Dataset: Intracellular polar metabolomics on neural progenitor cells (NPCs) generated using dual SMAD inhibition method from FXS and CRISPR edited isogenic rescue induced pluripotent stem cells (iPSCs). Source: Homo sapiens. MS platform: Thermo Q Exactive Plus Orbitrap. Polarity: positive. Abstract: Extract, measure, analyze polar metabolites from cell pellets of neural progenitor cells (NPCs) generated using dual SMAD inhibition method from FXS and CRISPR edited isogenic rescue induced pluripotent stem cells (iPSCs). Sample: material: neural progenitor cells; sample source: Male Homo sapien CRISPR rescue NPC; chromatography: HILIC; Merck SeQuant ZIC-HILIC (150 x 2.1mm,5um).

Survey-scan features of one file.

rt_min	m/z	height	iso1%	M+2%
0.46	98.072	6.9e5	-	-
0.65	95.061	8.1e5	-	-
0.72	73.077	7.2e5	-	-
0.75	105.102	2.7e6	-	-
0.75	90.092	1.5e6	-	-
0.75	98.072	7.1e5	-	-
0.77	130.159	1.3e7	9	-
0.92	88.076	4.5e6	-	-
0.99	88.076	4.6e6	-	-
0.99	95.061	8.8e5	-	-
1.01	123.055	4.4e6	-	-
1.11	95.061	8.3e5	-	-
1.13	105.102	2.8e6	-	-
1.13	90.092	1.2e6	-	-
1.13	119.090	8.1e5	-	-
1.25	123.055	4.4e6	-	-
1.25	126.055	2.3e6	-	-
1.28	105.102	2.9e6	-	-
1.30	90.092	1.1e6	-	-
1.30	95.061	8.0e5	-	-
1.42	88.076	4.5e6	-	-
1.42	95.061	7.9e5	-	-
1.44	105.102	2.8e6	-	-
1.52	126.055	2.8e6	-	-
1.52	237.196	1.0e6	-	-
1.54	95.061	8.8e5	-	-
1.54	98.072	7.2e5	-	-
1.59	72.081	8.0e5	-	-
1.64	90.092	1.2e6	-	-
1.66	74.097	2.5e6	-	-
1.71	88.076	4.5e6	-	-
1.73	123.055	4.8e6	-	-
1.78	339.289	4.9e6	22	-
1.78	792.574	7.5e5	45	-
1.81	788.543	1.9e6	44	-
1.81	627.534	1.0e6	41	-
1.81	790.558	9.7e5	47	-
1.83	663.453	1.6e6	47	14
1.83	430.380	9.6e5	29	-
1.83	680.480	7.3e5	46	-
1.83	768.552	7.3e5	44	-
1.83	766.536	7.1e5	48	-
1.85	810.599	2.4e6	47	-
1.85	812.614	2.2e6	47	-
1.85	744.553	1.9e6	54	15
1.85	808.584	1.2e6	48	-
1.85	716.522	8.8e5	46	-
1.88	786.599	2.7e7	47	17
1.88	758.569	2.2e7	46	-
1.88	784.584	7.5e6	47	-
1.88	756.553	2.0e6	48	-
1.88	746.605	1.9e6	52	-
1.88	782.567	1.6e6	53	-
1.88	84.620	1.0e6	-	-
1.88	814.629	9.7e5	53	16
1.90	760.584	4.3e7	46	12
1.90	732.553	2.3e7	45	22
1.90	730.537	3.5e6	47	-
1.90	84.509	2.1e6	-	-
1.90	184.073	1.3e6	-	-
1.90	81.394	1.1e6	-	-
1.90	744.589	8.8e5	40	-
1.90	718.574	8.3e5	44	-
1.92	706.538	3.9e6	43	12
1.92	704.522	1.5e6	45	-
1.95	393.285	3.2e6	25	-
1.95	376.259	2.0e6	22	-
2.00	387.180	1.2e7	23	4
2.00	404.206	4.2e6	22	-
2.00	105.070	2.2e6	8	-
2.00	432.238	2.0e6	27	-
2.00	267.122	1.1e6	-	-
2.00	121.065	7.9e5	-	-
2.07	703.574	5.0e6	43	12
2.09	240.180	1.1e8	10	1
2.09	284.206	3.5e7	13	1
2.09	223.154	2.8e7	11	-
2.09	103.076	9.5e6	5	-
2.09	147.101	3.8e6	7	-
2.09	267.180	2.6e6	14	-
2.09	553.337	2.1e6	54	-
2.09	575.351	1.1e6	62	-
2.09	268.211	7.1e5	-	-
2.12	487.298	7.0e6	50	-
2.12	509.311	4.9e6	51	-
2.12	531.324	3.5e6	48	-
2.12	467.301	1.5e6	54	-
2.12	489.314	1.1e6	51	-
2.12	480.308	7.8e5	-	-
2.14	443.272	9.4e6	43	-
2.14	465.285	8.9e6	46	-
2.14	401.261	2.4e6	43	-
2.14	445.287	2.2e6	47	-
2.14	828.513	1.5e6	53	-
2.14	741.466	1.3e6	-	-
2.14	412.745	1.3e6	49	-
2.14	645.063	1.3e6	102	-
2.14	956.562	1.1e6	62	-
2.14	522.355	9.4e5	32	-
2.14	872.539	8.1e5	49	-
2.14	74.711	7.8e5	-	-
2.14	659.739	7.7e5	97	-
2.14	82.049	7.3e5	-	-
2.16	421.259	8.8e6	40	-
2.16	557.345	7.8e6	-	-
2.16	780.457	7.1e6	41	-
2.16	399.246	5.5e6	38	-
2.16	824.483	5.2e6	46	-
2.16	868.509	4.0e6	47	-
2.16	557.680	3.7e6	-	-
2.16	423.274	2.4e6	41	-
2.16	912.535	2.4e6	45	-
2.16	377.232	1.9e6	38	-
2.16	390.732	1.8e6	41	-
2.16	893.040	1.7e6	56	-
2.16	379.248	1.6e6	41	-
2.16	785.491	9.4e5	-	-
2.16	434.758	9.1e5	36	-
2.16	82.105	8.3e5	-	-
2.16	72.321	7.0e5	-	-
2.16	84.551	6.9e5	-	-
2.19	782.473	1.8e7	80	-
2.19	542.336	9.2e6	78	-
2.19	571.686	7.7e6	81	-
2.19	527.660	7.4e6	89	-
2.19	736.431	7.2e6	39	-
2.19	586.362	6.5e6	81	-
2.19	692.405	6.2e6	36	-
2.19	848.512	4.8e6	92	-
2.19	601.037	4.5e6	85	-
2.19	696.436	4.1e6	33	-
2.19	652.411	3.5e6	34	7
2.19	870.524	3.4e6	76	-
2.19	615.712	3.4e6	73	-
2.19	483.634	1.9e6	62	-
2.19	630.722	1.7e6	69	-
2.19	496.339	1.3e6	27	-
2.19	521.985	9.8e5	69	-
2.19	936.565	6.8e5	71	-
2.21	760.460	2.4e7	74	-
2.21	826.499	8.7e6	76	-
2.21	648.379	3.9e6	35	-
2.21	608.385	2.3e6	35	-
2.21	604.353	2.3e6	37	-
2.21	914.549	1.3e6	80	-
2.21	84.495	1.2e6	-	-
2.21	564.359	1.1e6	33	-
2.21	82.105	9.6e5	-	-
2.21	368.719	9.3e5	-	-
2.21	86.941	8.5e5	-	-
2.21	84.551	8.3e5	-	-
2.21	370.735	6.9e5	-	-
2.23	672.408	3.7e7	64	-
2.23	694.421	3.6e7	69	-
2.23	716.434	3.4e7	73	-
2.23	650.395	3.3e7	64	-
2.23	738.447	2.8e7	70	-
2.23	804.486	1.2e7	82	-
2.23	557.011	8.7e6	15	-
2.23	512.985	5.5e6	92	-
2.23	498.309	3.7e6	58	-
2.23	587.030	2.8e6	-	-
2.23	74.712	2.0e6	-	-
2.23	892.538	2.0e6	49	-
2.23	77.157	1.9e6	-	-
2.23	72.266	1.8e6	-	-
2.23	79.603	1.7e6	-	-
2.23	82.049	1.4e6	-	-
2.23	543.339	1.4e6	-	-
2.23	77.213	1.3e6	-	-
2.23	79.659	1.3e6	-	-
2.23	74.767	1.2e6	-	-
2.23	587.365	1.2e6	-	-
2.23	72.321	1.1e6	-	-
2.23	520.333	8.5e5	-	-
2.23	253.164	7.1e5	-	-
2.26	628.382	2.9e7	63	-
2.26	606.369	2.4e7	58	-
2.26	584.356	1.9e7	55	-
2.26	543.004	3.4e6	-	-
2.26	619.868	1.0e6	69	-
2.26	641.881	8.7e5	82	-
2.26	507.310	8.5e5	-	-
2.26	553.830	7.9e5	-	-
2.26	663.894	6.9e5	-	-
2.28	562.343	1.4e7	52	-
2.28	540.330	8.5e6	52	-
2.28	209.138	7.9e6	9	-
2.28	518.317	4.8e6	46	-
2.28	674.413	1.4e6	-	-
2.28	575.841	1.2e6	41	-
2.28	597.855	1.0e6	-	-
2.28	226.165	9.9e5	-	-
2.28	560.327	9.0e5	24	-
2.28	476.306	6.9e5	28	-
2.31	496.303	2.4e6	55	-
2.33	474.290	1.3e6	37	-
2.35	165.112	3.7e6	7	-
2.42	302.196	9.8e5	-	-
2.47	520.508	7.4e5	37	-
